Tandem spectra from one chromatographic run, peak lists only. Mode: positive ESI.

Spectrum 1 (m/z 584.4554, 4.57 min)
# mass | Relative intensity
133.067 | 4
177.092 | 49
247.002 | 4
315.183 | 2
371.203 | 11
371.227 | 7
390.062 | 3
441.316 | 2
540.343 | 5
584.450 | 100

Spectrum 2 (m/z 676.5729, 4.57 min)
# mass | Relative intensity
135.118 | 2
149.133 | 1
254.250 | 1
303.306 | 8
304.310 | 7
321.317 | 16
322.320 | 14
338.343 | 100
339.347 | 95
616.177 | 1

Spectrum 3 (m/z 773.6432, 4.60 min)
# mass | Relative intensity
184.073 | 5
376.290 | 8
394.299 | 4
419.315 | 1
435.349 | 1
436.310 | 100
454.321 | 4
773.640 | 70

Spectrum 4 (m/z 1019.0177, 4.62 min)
# mass | Relative intensity
343.352 | 4
344.350 | 100
679.353 | 1
680.368 | 4
680.685 | 2
681.367 | 4
681.682 | 95
1019.020 | 22

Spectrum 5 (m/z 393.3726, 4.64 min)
# mass | Relative intensity
67.056 | 8
109.102 | 58
149.022 | 21
150.027 | 10
195.038 | 5
199.128 | 5
267.272 | 7
272.946 | 6
315.005 | 11
393.374 | 100

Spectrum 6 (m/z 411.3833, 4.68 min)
# mass | Relative intensity
109.102 | 44
127.111 | 12
149.024 | 7
175.014 | 13
217.017 | 100
250.994 | 7
267.271 | 8
355.197 | 8
393.378 | 13
411.386 | 41

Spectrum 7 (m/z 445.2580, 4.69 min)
# mass | Relative intensity
164.983 | 18
179.002 | 11
180.978 | 11
204.938 | 9
297.002 | 11
340.977 | 8
341.032 | 8
382.901 | 9
385.313 | 9
427.245 | 100

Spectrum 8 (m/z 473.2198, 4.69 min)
# mass | Relative intensity
117.010 | 3
147.021 | 16
147.117 | 5
165.031 | 7
210.992 | 4
229.003 | 7
305.033 | 7
361.097 | 16
417.159 | 100
473.221 | 43

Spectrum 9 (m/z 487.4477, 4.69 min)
# mass | Relative intensity
59.062 | 42
178.998 | 4
247.069 | 7
270.239 | 5
270.251 | 7
339.045 | 8
427.249 | 25
469.336 | 31
470.418 | 5
487.447 | 100

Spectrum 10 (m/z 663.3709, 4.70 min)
# mass | Relative intensity
59.062 | 6
184.072 | 24
185.076 | 8
186.078 | 4
490.058 | 2
509.187 | 6
543.216 | 2
605.296 | 6
605.324 | 6
663.368 | 100

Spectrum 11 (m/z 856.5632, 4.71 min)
# mass | Relative intensity
59.063 | 2
184.073 | 8
185.074 | 1
661.530 | 1
662.527 | 7
780.549 | 29
796.540 | 1
798.557 | 30
806.566 | 2
856.558 | 100

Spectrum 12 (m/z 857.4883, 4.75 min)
# mass | Relative intensity
116.969 | 3
195.037 | 21
219.176 | 3
237.083 | 100
275.086 | 4
361.104 | 3
579.261 | 7
781.551 | 4
797.430 | 43
857.489 | 44

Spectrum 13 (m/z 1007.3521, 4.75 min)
# mass | Relative intensity
479.079 | 4
622.307 | 1
638.327 | 1
643.272 | 1
644.295 | 2
859.244 | 1
895.228 | 36
919.287 | 2
951.294 | 25
1007.355 | 100

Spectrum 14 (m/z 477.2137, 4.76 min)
# mass | Relative intensity
213.163 | 4
215.143 | 12
223.051 | 16
243.173 | 5
271.205 | 19
279.114 | 30
305.032 | 16
335.176 | 64
361.095 | 38
417.159 | 100

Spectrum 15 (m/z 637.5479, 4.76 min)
# mass | Relative intensity
223.054 | 5
279.119 | 5
335.181 | 9
453.126 | 6
509.189 | 26
525.186 | 5
565.232 | 11
565.254 | 16
581.248 | 7
621.309 | 100

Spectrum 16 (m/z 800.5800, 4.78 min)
# mass | Relative intensity
184.073 | 25
621.309 | 3
782.567 | 100
800.575 | 65

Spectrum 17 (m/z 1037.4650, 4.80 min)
# mass | Relative intensity
335.179 | 2
399.246 | 5
417.159 | 21
453.117 | 3
509.187 | 17
565.249 | 14
621.309 | 100
622.308 | 2
643.277 | 2
1037.456 | 65

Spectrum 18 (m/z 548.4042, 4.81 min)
# mass | Relative intensity
81.074 | 1
155.006 | 2
173.025 | 2
376.395 | 27
394.404 | 10
474.363 | 5
530.391 | 9
548.405 | 100

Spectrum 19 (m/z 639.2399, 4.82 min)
# mass | Relative intensity
335.178 | 10
336.181 | 11
453.122 | 11
454.126 | 12
509.185 | 26
510.188 | 30
565.248 | 15
566.250 | 37
621.309 | 21
622.312 | 100

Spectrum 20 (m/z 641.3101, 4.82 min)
# mass | Relative intensity
455.127 | 4
456.133 | 3
510.189 | 5
511.192 | 14
512.195 | 16
567.252 | 6
568.257 | 16
622.318 | 2
623.316 | 14
624.319 | 100

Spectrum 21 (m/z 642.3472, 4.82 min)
# mass | Relative intensity
456.134 | 4
457.133 | 3
511.184 | 2
512.194 | 11
513.195 | 12
568.258 | 7
569.258 | 12
624.319 | 13
625.321 | 100
642.348 | 14

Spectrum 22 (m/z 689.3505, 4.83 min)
# mass | Relative intensity
69.046 | 13
621.302 | 2
621.320 | 1
621.342 | 1
629.326 | 12
646.333 | 2
647.336 | 3
648.319 | 1
687.123 | 1
689.347 | 100

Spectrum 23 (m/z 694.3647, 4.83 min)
# mass | Relative intensity
184.074 | 1
271.207 | 1
279.116 | 2
335.178 | 3
453.123 | 3
509.185 | 13
565.246 | 9
579.530 | 16
621.310 | 100
694.372 | 24

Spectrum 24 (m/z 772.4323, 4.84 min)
# mass | Relative intensity
271.208 | 1
335.176 | 3
453.120 | 2
509.186 | 10
565.247 | 13
621.310 | 100
638.335 | 35
772.423 | 3

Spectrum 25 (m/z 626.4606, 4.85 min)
# mass | Relative intensity
433.402 | 100
457.409 | 11
498.408 | 4
513.185 | 3
514.179 | 6
566.257 | 7
573.410 | 11
609.330 | 5
609.445 | 13
626.457 | 23

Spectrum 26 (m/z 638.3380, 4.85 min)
# mass | Relative intensity
223.051 | 8
271.205 | 11
279.114 | 11
335.176 | 17
453.121 | 15
509.182 | 32
565.244 | 43
621.307 | 100
622.940 | 7
638.333 | 10

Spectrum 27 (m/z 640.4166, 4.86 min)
# mass | Relative intensity
280.118 | 3
336.180 | 4
454.125 | 5
455.128 | 6
510.187 | 14
511.190 | 25
566.250 | 7
567.252 | 23
622.312 | 7
623.314 | 100

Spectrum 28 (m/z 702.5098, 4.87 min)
# mass | Relative intensity
223.063 | 23
281.051 | 26
341.018 | 40
355.069 | 100
371.101 | 97
429.088 | 66
445.120 | 67
644.293 | 24
667.172 | 22
702.503 | 47

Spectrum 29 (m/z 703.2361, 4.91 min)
# mass | Relative intensity
355.071 | 37
356.071 | 40
371.102 | 30
372.103 | 38
429.089 | 19
430.090 | 32
445.120 | 19
446.122 | 33
643.291 | 100
668.177 | 15

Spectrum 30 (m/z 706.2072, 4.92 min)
# mass | Relative intensity
357.069 | 21
358.072 | 13
373.099 | 19
374.097 | 13
375.100 | 12
431.083 | 17
433.085 | 12
449.118 | 13
671.169 | 17
706.208 | 100

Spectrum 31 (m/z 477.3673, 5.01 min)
# mass | Relative intensity
59.063 | 68
314.986 | 4
335.176 | 7
335.187 | 4
361.100 | 7
416.949 | 3
417.056 | 6
417.158 | 12
460.265 | 7
477.371 | 100

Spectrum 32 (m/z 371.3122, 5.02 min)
# mass | Relative intensity
59.062 | 56
116.967 | 37
195.036 | 100
232.984 | 13
268.950 | 12
292.999 | 22
311.002 | 17
329.008 | 46
354.370 | 26
371.314 | 17

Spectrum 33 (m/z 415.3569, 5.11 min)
# mass | Relative intensity
135.110 | 6
149.097 | 7
151.074 | 62
177.093 | 19
191.106 | 24
205.120 | 12
341.306 | 11
359.317 | 12
364.741 | 12
415.358 | 100

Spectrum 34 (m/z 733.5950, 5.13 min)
# mass | Relative intensity
184.073 | 30
657.531 | 1
675.542 | 100
733.592 | 14

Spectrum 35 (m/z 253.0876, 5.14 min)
# mass | Relative intensity
59.063 | 37
88.937 | 3
114.953 | 4
116.969 | 72
134.979 | 6
152.991 | 3
195.037 | 100
253.090 | 12

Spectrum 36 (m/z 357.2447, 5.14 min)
# mass | Relative intensity
59.069 | 4
86.100 | 6
136.927 | 6
162.946 | 24
180.956 | 19
184.976 | 5
222.028 | 5
236.240 | 7
348.244 | 44
357.249 | 100

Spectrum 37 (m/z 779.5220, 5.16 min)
# mass | Relative intensity
184.072 | 9
514.454 | 14
617.173 | 8
638.453 | 34
681.546 | 3
697.525 | 100
717.500 | 3
717.520 | 4
719.273 | 6
719.293 | 3

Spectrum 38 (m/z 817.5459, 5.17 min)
# mass | Relative intensity
179.107 | 8
219.174 | 24
364.183 | 7
470.228 | 10
526.291 | 13
632.331 | 15
688.392 | 41
744.461 | 23
800.520 | 18
817.547 | 100

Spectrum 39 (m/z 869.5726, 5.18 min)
# mass | Relative intensity
184.073 | 20
675.421 | 5
675.544 | 100
793.587 | 2
809.504 | 2
810.606 | 1
811.202 | 2
811.606 | 3
869.570 | 27

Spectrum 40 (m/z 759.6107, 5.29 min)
# mass | Relative intensity
184.074 | 31
683.548 | 1
699.307 | 1
701.559 | 100
759.612 | 14

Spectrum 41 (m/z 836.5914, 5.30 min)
# mass | Relative intensity
184.072 | 12
723.535 | 1
776.038 | 1
776.488 | 3
778.536 | 100
818.603 | 6
836.593 | 33

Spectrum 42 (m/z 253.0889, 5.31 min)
# mass | Relative intensity
59.063 | 35
88.937 | 3
114.951 | 3
116.968 | 70
134.978 | 5
152.990 | 2
195.036 | 100
253.089 | 12

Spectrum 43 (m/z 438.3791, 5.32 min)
# mass | Relative intensity
89.064 | 18
133.086 | 13
195.123 | 18
239.148 | 100
239.174 | 4
397.287 | 10
421.348 | 35

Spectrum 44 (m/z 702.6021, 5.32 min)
# mass | Relative intensity
86.097 | 2
125.000 | 4
184.073 | 100
185.076 | 28
684.547 | 6
700.307 | 4

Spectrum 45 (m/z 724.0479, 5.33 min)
# mass | Relative intensity
146.981 | 3
500.483 | 2
540.475 | 81
541.477 | 10
664.467 | 100
665.469 | 18
721.229 | 2
724.043 | 5

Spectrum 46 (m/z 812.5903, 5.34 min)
# mass | Relative intensity
184.073 | 17
617.184 | 3
618.180 | 8
618.212 | 1
754.541 | 100
780.537 | 1
782.514 | 1
794.554 | 2
794.601 | 12
812.596 | 44

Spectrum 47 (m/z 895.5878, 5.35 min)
# mass | Relative intensity
184.073 | 18
701.560 | 100
895.592 | 23

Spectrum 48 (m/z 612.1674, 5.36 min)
# mass | Relative intensity
207.033 | 13
223.064 | 27
281.051 | 100
297.082 | 74
299.061 | 26
355.070 | 84
371.099 | 7
373.080 | 13
595.140 | 21
612.165 | 69

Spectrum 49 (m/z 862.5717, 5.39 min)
# mass | Relative intensity
184.073 | 12
262.252 | 4
518.491 | 5
519.495 | 11
520.501 | 14
537.512 | 3
538.513 | 3
802.491 | 7
804.553 | 100
844.604 | 29

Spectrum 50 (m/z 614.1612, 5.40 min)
# mass | Relative intensity
223.066 | 28
281.052 | 73
282.055 | 39
283.050 | 65
297.086 | 56
299.076 | 40
355.074 | 56
356.071 | 42
357.070 | 100
597.132 | 56

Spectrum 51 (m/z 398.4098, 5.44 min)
# mass | Relative intensity
57.070 | 2
59.063 | 100
340.359 | 34
340.383 | 3
380.398 | 3
398.404 | 9
398.416 | 32

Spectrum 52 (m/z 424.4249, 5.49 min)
# mass | Relative intensity
59.063 | 53
162.946 | 12
184.072 | 8
239.143 | 8
250.250 | 13
355.254 | 26
364.257 | 100
394.266 | 8
407.342 | 6
424.423 | 24

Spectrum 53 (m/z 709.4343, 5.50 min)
# mass | Relative intensity
59.063 | 5
280.265 | 3
456.289 | 3
488.478 | 2
489.482 | 8
506.492 | 4
507.496 | 5
668.429 | 2
679.503 | 6
709.433 | 100

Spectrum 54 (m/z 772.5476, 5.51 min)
# mass | Relative intensity
184.074 | 14
529.476 | 3
652.467 | 3
653.472 | 8
711.548 | 3
712.544 | 33
770.059 | 1
772.547 | 100

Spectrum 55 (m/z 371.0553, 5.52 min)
# mass | Relative intensity
59.062 | 7
116.967 | 33
195.033 | 66
268.968 | 8
286.175 | 9
310.982 | 3
311.000 | 9
329.002 | 25
353.040 | 17
371.055 | 100

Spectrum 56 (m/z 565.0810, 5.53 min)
# mass | Relative intensity
116.970 | 2
195.036 | 20
210.907 | 1
268.944 | 3
310.991 | 2
329.008 | 13
353.036 | 1
353.058 | 2
371.055 | 100
565.087 | 9

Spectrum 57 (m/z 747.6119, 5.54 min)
# mass | Relative intensity
184.073 | 37
671.560 | 1
689.557 | 100
729.592 | 2
730.532 | 4
747.601 | 48

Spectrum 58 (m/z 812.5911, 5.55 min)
# mass | Relative intensity
184.074 | 12
754.537 | 100
812.588 | 25

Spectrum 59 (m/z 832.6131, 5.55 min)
# mass | Relative intensity
184.075 | 15
502.327 | 4
687.509 | 4
750.556 | 5
754.531 | 6
772.548 | 5
774.566 | 100
788.505 | 6
812.547 | 4
815.446 | 21

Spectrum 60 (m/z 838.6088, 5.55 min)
# mass | Relative intensity
184.073 | 13
753.514 | 2
778.480 | 1
780.550 | 100
820.620 | 3
838.604 | 25

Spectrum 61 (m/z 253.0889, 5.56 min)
# mass | Relative intensity
59.063 | 39
88.937 | 3
114.954 | 4
116.968 | 81
134.979 | 7
152.989 | 2
195.036 | 100
253.093 | 9

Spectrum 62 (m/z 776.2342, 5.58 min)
# mass | Relative intensity
281.051 | 20
297.082 | 9
341.018 | 18
355.070 | 53
371.101 | 57
429.088 | 30
445.119 | 32
503.106 | 22
741.193 | 22
776.229 | 100

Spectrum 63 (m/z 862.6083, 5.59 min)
# mass | Relative intensity
184.073 | 10
602.521 | 2
804.551 | 100
844.621 | 1
862.605 | 25

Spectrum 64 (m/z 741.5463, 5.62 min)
# mass | Relative intensity
184.074 | 2
281.044 | 1
558.478 | 11
558.499 | 3
558.519 | 1
682.475 | 31
693.453 | 1
723.504 | 3
730.542 | 5
741.546 | 100

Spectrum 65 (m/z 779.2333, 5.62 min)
# mass | Relative intensity
355.069 | 8
356.072 | 12
357.068 | 11
372.102 | 11
373.098 | 11
374.099 | 8
447.116 | 7
448.121 | 7
744.194 | 14
779.228 | 100

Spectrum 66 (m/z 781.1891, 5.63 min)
# mass | Relative intensity
124.999 | 4
184.073 | 100
185.078 | 5
356.068 | 2
357.066 | 3
373.099 | 4
374.099 | 3
375.097 | 3
746.197 | 3
781.185 | 96

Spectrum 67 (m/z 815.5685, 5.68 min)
# mass | Relative intensity
184.073 | 12
185.076 | 2
756.553 | 9
757.556 | 100

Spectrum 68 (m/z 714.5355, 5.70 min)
# mass | Relative intensity
184.071 | 58
264.269 | 12
368.318 | 9
516.477 | 16
534.492 | 19
573.481 | 85
599.500 | 18
696.524 | 100
697.501 | 25
697.572 | 32

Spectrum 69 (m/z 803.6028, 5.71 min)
# mass | Relative intensity
203.142 | 2
204.146 | 1
219.174 | 100
220.178 | 82
221.180 | 20
620.473 | 3
730.467 | 4
744.463 | 3
786.532 | 34
800.971 | 2

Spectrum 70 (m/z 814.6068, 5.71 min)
# mass | Relative intensity
184.074 | 13
756.553 | 100
814.606 | 17

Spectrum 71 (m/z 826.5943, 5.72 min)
# mass | Relative intensity
184.072 | 50
621.473 | 12
626.524 | 12
643.470 | 91
750.530 | 5
756.547 | 15
767.459 | 91
767.573 | 13
768.552 | 100
808.576 | 71

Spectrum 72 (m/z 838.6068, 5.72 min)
# mass | Relative intensity
184.073 | 10
780.552 | 100
838.604 | 23

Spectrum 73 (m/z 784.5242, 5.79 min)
# mass | Relative intensity
184.072 | 100
185.076 | 30
186.077 | 28
187.080 | 7
219.173 | 93
625.514 | 6
766.536 | 12
780.547 | 8
780.578 | 6
782.038 | 4

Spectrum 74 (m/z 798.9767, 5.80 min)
# mass | Relative intensity
184.072 | 100
411.055 | 11
740.529 | 33
740.571 | 29
756.578 | 21
780.540 | 28
780.565 | 49
781.557 | 52
782.532 | 15
782.565 | 78

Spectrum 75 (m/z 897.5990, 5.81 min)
# mass | Relative intensity
184.072 | 19
685.562 | 1
703.574 | 100
897.603 | 19

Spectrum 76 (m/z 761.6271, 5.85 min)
# mass | Relative intensity
184.074 | 29
685.561 | 1
703.574 | 100
761.627 | 13

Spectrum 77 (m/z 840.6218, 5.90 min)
# mass | Relative intensity
184.074 | 12
782.566 | 100
840.618 | 14

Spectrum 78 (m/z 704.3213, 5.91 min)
# mass | Relative intensity
86.098 | 2
125.000 | 4
184.074 | 100
185.077 | 13
686.566 | 3
702.317 | 1

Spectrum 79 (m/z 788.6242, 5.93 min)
# mass | Relative intensity
184.073 | 21
599.501 | 2
647.502 | 25
728.519 | 3
729.504 | 2
730.543 | 2
776.582 | 2
777.587 | 2
782.572 | 2
788.623 | 100

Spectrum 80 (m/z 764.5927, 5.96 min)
# mass | Relative intensity
184.073 | 28
337.273 | 1
623.500 | 19
706.535 | 100
729.587 | 5

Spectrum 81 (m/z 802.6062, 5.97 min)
# mass | Relative intensity
184.073 | 14
219.174 | 8
220.177 | 4
619.465 | 2
743.458 | 2
744.551 | 100
782.568 | 1
785.523 | 2

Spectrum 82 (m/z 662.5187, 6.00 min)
# mass | Relative intensity
264.270 | 8
265.274 | 8
429.370 | 10
445.369 | 6
502.489 | 3
503.500 | 50
520.512 | 13
521.513 | 100
644.514 | 15
644.539 | 3

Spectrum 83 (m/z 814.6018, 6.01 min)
# mass | Relative intensity
184.073 | 16
754.541 | 2
756.554 | 100

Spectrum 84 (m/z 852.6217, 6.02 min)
# mass | Relative intensity
184.074 | 12
794.568 | 100
834.595 | 3
852.614 | 34

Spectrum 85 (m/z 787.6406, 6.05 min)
# mass | Relative intensity
184.074 | 20
727.573 | 4
729.589 | 100
787.632 | 17

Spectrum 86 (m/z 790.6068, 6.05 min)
# mass | Relative intensity
184.074 | 16
369.351 | 5
404.389 | 1
732.552 | 100
790.603 | 17

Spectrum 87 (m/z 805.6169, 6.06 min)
# mass | Relative intensity
146.982 | 2
184.073 | 38
600.507 | 3
621.483 | 3
622.488 | 17
745.478 | 2
746.478 | 22
782.568 | 5
803.020 | 2
805.615 | 100

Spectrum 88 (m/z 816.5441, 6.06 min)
# mass | Relative intensity
184.073 | 44
185.076 | 5
633.480 | 10
757.469 | 10
758.569 | 19
804.553 | 17
806.569 | 57
807.567 | 100
808.575 | 99
809.580 | 37

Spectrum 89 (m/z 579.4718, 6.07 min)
# mass | Relative intensity
59.063 | 26
579.471 | 100

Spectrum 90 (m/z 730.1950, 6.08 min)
# mass | Relative intensity
86.097 | 2
125.001 | 3
184.074 | 100
185.077 | 5
711.583 | 1
712.577 | 2

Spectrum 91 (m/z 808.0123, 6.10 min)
# mass | Relative intensity
86.098 | 3
125.001 | 7
184.073 | 100
185.077 | 25
497.341 | 1
804.977 | 6

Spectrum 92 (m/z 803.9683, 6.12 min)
# mass | Relative intensity
124.999 | 4
184.073 | 94
185.078 | 8
219.179 | 4
220.178 | 4
745.480 | 4
778.582 | 4
782.569 | 85
783.569 | 100
784.572 | 17

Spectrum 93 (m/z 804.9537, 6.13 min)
# mass | Relative intensity
146.982 | 7
184.072 | 23
599.500 | 19
621.484 | 100
745.478 | 83
780.555 | 19
781.568 | 7
782.566 | 8
783.565 | 8
784.576 | 6

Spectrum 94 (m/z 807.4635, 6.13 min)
# mass | Relative intensity
86.098 | 3
125.001 | 6
184.074 | 100
185.077 | 34
496.341 | 2
497.342 | 2
804.980 | 13

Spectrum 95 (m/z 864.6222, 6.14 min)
# mass | Relative intensity
184.074 | 10
806.567 | 100
864.622 | 13

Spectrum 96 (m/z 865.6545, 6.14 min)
# mass | Relative intensity
184.074 | 11
185.076 | 2
806.568 | 9
807.571 | 100

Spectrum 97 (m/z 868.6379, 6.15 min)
# mass | Relative intensity
184.071 | 8
186.078 | 2
591.531 | 6
685.418 | 5
807.573 | 4
807.594 | 4
808.582 | 4
809.578 | 14
810.586 | 100
868.648 | 26

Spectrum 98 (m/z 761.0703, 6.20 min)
# mass | Relative intensity
86.098 | 2
125.000 | 5
184.074 | 100
185.076 | 33
186.078 | 14
758.128 | 3

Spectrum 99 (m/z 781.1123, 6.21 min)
# mass | Relative intensity
184.073 | 93
575.504 | 30
597.485 | 100
598.484 | 25
721.480 | 95
722.486 | 26
758.565 | 63
759.570 | 61
760.580 | 73
761.582 | 42

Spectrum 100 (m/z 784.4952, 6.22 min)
# mass | Relative intensity
86.098 | 2
125.000 | 4
184.073 | 100
185.076 | 43
186.078 | 18
782.054 | 9

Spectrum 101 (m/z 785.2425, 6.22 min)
# mass | Relative intensity
86.097 | 2
125.000 | 4
184.073 | 100
185.076 | 31
186.077 | 15
783.059 | 2

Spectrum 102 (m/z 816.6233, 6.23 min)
# mass | Relative intensity
184.073 | 14
758.567 | 100
816.618 | 15

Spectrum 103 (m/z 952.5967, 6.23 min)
# mass | Relative intensity
184.073 | 10
758.566 | 100
952.591 | 25

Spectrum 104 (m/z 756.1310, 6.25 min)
# mass | Relative intensity
86.096 | 5
124.998 | 4
184.073 | 100
184.101 | 2
185.074 | 4
738.582 | 3

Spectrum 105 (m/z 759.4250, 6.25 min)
# mass | Relative intensity
86.098 | 4
125.000 | 10
166.063 | 2
184.073 | 100
184.850 | 2
184.962 | 5
185.076 | 29
496.337 | 3
497.340 | 3
757.133 | 12

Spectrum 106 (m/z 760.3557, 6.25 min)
# mass | Relative intensity
86.098 | 3
125.000 | 6
184.073 | 100
185.076 | 35
186.078 | 11
497.344 | 1
757.131 | 1
758.126 | 4

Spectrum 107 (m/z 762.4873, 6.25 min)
# mass | Relative intensity
125.000 | 3
184.073 | 100
185.076 | 48
186.078 | 47
187.081 | 10
759.571 | 4

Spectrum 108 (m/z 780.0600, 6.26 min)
# mass | Relative intensity
146.980 | 2
184.073 | 54
185.076 | 8
575.506 | 4
597.486 | 15
721.472 | 17
758.566 | 76
759.572 | 100
760.577 | 39
780.055 | 4

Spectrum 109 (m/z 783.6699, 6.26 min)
# mass | Relative intensity
86.098 | 3
125.000 | 7
184.074 | 100
185.076 | 40
496.339 | 2
497.343 | 3
600.504 | 1
781.055 | 13

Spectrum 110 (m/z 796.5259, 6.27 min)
# mass | Relative intensity
162.956 | 3
184.073 | 100
185.075 | 3
613.525 | 3
737.451 | 24
758.562 | 3
760.571 | 3
782.563 | 5
783.571 | 3
796.522 | 82

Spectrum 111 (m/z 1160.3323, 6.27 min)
# mass | Relative intensity
184.075 | 7
721.470 | 6
758.570 | 58
759.578 | 8
780.549 | 100
781.553 | 21
782.571 | 30
804.549 | 42
805.554 | 5
1160.333 | 50

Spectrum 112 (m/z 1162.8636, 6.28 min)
# mass | Relative intensity
184.073 | 9
758.568 | 100
759.570 | 50
760.574 | 3
782.570 | 6
783.573 | 4
784.583 | 6
785.586 | 2
808.584 | 51
809.584 | 30

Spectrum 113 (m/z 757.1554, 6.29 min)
# mass | Relative intensity
86.096 | 2
124.998 | 3
184.074 | 100
185.077 | 14
478.321 | 5
628.926 | 2
738.615 | 2

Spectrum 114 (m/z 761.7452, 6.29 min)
# mass | Relative intensity
125.000 | 3
184.074 | 100
185.077 | 46
186.078 | 35
187.081 | 5
758.567 | 2
759.127 | 5

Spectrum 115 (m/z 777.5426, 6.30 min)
# mass | Relative intensity
184.074 | 5
478.328 | 10
502.327 | 13
575.504 | 6
637.426 | 3
649.421 | 5
737.448 | 3
758.584 | 2
759.577 | 2
777.541 | 100

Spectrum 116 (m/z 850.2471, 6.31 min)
# mass | Relative intensity
281.052 | 8
341.020 | 10
355.069 | 46
371.101 | 34
429.091 | 19
445.118 | 24
792.583 | 12
808.571 | 9
815.208 | 18
850.249 | 100

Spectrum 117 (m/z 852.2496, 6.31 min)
# mass | Relative intensity
355.071 | 16
356.068 | 9
357.069 | 13
371.101 | 15
372.102 | 8
373.099 | 12
431.084 | 6
446.119 | 6
817.206 | 13
852.245 | 100

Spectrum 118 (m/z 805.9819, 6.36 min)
# mass | Relative intensity
125.000 | 1
184.073 | 58
185.076 | 6
623.498 | 2
746.560 | 1
747.492 | 3
747.569 | 21
784.583 | 94
785.586 | 100
786.589 | 19

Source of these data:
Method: positive ion mode
Run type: pooled QC
Study: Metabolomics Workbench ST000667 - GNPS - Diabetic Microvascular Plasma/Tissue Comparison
